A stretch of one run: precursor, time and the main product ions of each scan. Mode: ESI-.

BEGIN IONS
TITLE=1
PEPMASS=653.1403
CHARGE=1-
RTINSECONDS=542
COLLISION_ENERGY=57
78.9590 999
96.9697 143
107.0359 31
134.0472 100
218.8456 31
306.0772 110
346.0558 801
END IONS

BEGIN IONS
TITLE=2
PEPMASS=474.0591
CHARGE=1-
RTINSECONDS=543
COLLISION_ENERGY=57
78.9591 999
166.9751 419
END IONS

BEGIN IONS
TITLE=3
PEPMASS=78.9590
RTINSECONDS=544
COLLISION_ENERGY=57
62.9641 7
78.9591 999
END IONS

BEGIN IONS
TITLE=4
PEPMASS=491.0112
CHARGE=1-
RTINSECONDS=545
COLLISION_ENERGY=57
78.9590 999
96.9696 50
166.9750 247
323.0284 162
END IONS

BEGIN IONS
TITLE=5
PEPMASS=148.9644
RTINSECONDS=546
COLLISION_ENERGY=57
78.9590 999
148.9643 495
END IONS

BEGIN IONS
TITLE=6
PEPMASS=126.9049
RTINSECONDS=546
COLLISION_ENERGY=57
100.8701 13
126.9049 999
END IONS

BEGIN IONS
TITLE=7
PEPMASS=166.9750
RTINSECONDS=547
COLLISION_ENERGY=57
78.9590 999
END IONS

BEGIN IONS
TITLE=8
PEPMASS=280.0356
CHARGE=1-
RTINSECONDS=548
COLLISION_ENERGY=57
78.9590 901
96.9696 999
END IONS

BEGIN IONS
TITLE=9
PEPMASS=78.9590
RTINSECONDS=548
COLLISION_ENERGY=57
62.9640 6
78.9590 999
END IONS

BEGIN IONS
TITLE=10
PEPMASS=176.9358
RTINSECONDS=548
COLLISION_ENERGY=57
78.9590 999
158.9254 149
176.9359 146
END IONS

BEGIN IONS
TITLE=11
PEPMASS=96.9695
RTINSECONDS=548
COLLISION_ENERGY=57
78.9590 999
96.9696 118
END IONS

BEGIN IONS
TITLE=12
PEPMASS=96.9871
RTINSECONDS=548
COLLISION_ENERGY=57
78.9590 999
END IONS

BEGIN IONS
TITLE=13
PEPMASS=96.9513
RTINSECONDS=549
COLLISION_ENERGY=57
78.9590 999
END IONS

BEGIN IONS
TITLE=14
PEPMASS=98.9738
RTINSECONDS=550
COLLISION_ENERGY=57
78.9591 363
80.9633 999
98.9739 163
END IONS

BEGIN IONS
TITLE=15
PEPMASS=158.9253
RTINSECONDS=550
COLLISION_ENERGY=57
78.9590 999
158.9254 553
END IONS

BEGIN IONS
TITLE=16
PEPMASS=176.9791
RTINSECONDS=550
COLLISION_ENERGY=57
78.9590 999
158.9253 160
END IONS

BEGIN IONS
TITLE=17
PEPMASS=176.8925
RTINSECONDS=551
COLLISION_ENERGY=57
78.9590 999
158.9253 112
END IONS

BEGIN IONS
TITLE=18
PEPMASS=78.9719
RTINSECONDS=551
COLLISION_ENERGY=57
62.9640 999
END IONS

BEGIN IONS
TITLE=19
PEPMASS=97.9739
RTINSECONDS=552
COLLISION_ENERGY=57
78.9591 617
79.9633 999
80.9634 104
97.9738 170
END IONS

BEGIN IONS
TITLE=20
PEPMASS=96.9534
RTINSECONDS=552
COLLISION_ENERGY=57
78.9590 999
END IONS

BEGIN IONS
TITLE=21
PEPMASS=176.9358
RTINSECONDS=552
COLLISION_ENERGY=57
78.9591 999
158.9254 153
176.9359 133
END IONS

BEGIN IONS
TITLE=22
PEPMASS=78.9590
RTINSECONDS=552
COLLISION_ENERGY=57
62.9641 6
78.9590 999
END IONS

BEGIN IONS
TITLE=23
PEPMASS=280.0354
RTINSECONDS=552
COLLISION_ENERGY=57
78.9590 938
96.9696 999
END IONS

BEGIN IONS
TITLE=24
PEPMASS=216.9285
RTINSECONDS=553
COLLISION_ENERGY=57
78.9590 999
96.9696 726
198.9178 90
END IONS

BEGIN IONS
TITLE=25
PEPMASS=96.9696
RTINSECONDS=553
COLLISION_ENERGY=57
78.9590 999
96.9696 115
END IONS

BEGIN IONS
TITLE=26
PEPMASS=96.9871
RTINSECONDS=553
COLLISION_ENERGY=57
78.9590 999
END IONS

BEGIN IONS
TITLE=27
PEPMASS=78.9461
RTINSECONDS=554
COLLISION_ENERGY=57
62.9640 999
END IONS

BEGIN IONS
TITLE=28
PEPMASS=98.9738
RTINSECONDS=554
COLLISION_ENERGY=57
78.9591 377
80.9633 999
98.9739 185
END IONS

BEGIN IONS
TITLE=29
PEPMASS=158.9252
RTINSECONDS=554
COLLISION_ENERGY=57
78.9590 999
158.9253 709
END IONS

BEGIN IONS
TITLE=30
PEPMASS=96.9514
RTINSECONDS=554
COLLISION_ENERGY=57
78.9590 999
END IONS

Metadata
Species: Homo sapiens; Rickettsia parkeri
MS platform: Thermo Q Exactive HF hybrid Orbitrap
Preparation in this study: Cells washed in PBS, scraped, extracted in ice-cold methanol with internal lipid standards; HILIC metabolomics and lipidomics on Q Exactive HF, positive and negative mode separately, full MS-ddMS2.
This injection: strain: A549; material: A549 cells; time: 4 days; treatment: Rickettsia parkeri infection; genotype: Rickettsia parkeri & human
Data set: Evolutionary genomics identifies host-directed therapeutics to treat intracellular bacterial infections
